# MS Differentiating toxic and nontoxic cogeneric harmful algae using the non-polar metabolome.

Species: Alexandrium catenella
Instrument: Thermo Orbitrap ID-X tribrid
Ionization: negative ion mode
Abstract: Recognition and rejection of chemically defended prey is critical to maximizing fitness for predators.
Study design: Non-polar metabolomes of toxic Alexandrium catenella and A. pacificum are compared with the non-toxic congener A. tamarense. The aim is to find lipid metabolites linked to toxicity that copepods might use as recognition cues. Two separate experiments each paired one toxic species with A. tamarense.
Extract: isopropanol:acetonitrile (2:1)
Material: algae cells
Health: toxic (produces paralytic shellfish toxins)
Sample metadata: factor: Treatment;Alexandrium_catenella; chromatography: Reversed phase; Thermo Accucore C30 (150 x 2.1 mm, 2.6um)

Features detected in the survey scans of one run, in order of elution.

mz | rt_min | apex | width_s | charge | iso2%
706.511 | 3.31 | 8.4e4 | 4 | - | -
1566.967 | 3.31 | 7.9e4 | 22 | - | -
803.544 | 3.32 | 1.4e5 | 5 | 1 | -
760.558 | 3.32 | 1.2e5 | 4 | - | -
930.542 | 3.32 | 1.0e5 | 7 | - | -
999.535 | 3.33 | 1.3e5 | 7 | 1 | -
1656.116 | 3.33 | 1.1e5 | 6 | 1 | 60
623.464 | 3.33 | 1.1e5 | 8 | 1 | -
756.482 | 3.33 | 8.6e4 | 4 | - | -
849.548 | 3.34 | 2.8e5 | 4 | 1 | -
549.433 | 3.34 | 2.2e5 | 3 | 1 | -
934.627 | 3.34 | 1.2e5 | 4 | 1 | -
634.505 | 3.34 | 1.1e5 | 4 | 1 | -
1695.130 | 3.34 | 1.1e5 | 4 | - | -
860.590 | 3.34 | 9.2e4 | 3 | - | -
664.479 | 3.34 | 8.2e4 | 3 | - | -
986.522 | 3.34 | 7.7e4 | 4 | - | -
646.490 | 3.35 | 4.2e5 | 4 | 1 | -
931.547 | 3.35 | 8.0e4 | 7 | - | -
767.495 | 3.36 | 4.5e5 | 4 | 1 | -
843.527 | 3.36 | 3.4e5 | 4 | 1 | -
625.422 | 3.36 | 2.8e5 | 5 | - | -
748.498 | 3.36 | 2.2e5 | 2 | 1 | -
734.498 | 3.36 | 9.9e4 | 4 | - | -
1307.701 | 3.36 | 9.9e4 | 3 | 1 | -
670.482 | 3.37 | 1.6e5 | 3 | 1 | -
1559.067 | 3.37 | 1.5e5 | 3 | 1 | -
890.600 | 3.37 | 1.4e5 | 3 | 1 | -
985.519 | 3.37 | 8.3e4 | 7 | - | -
952.538 | 3.37 | 7.8e4 | 4 | - | -
204.989 | 3.38 | 1.1e5 | 8 | - | -
505.011 | 3.38 | 8.9e4 | 8 | - | -
643.479 | 3.39 | 1.6e5 | 3 | - | -
791.543 | 3.39 | 1.5e5 | 4 | 1 | -
1576.007 | 3.39 | 1.2e5 | 2 | 1 | -
909.556 | 3.39 | 8.7e4 | 7 | - | -
855.488 | 3.40 | 4.9e5 | 3 | 1 | 11
1183.909 | 3.40 | 4.3e5 | 3 | 1 | 32
718.466 | 3.40 | 4.2e5 | 4 | 1 | -
579.416 | 3.40 | 2.4e5 | 3 | - | -
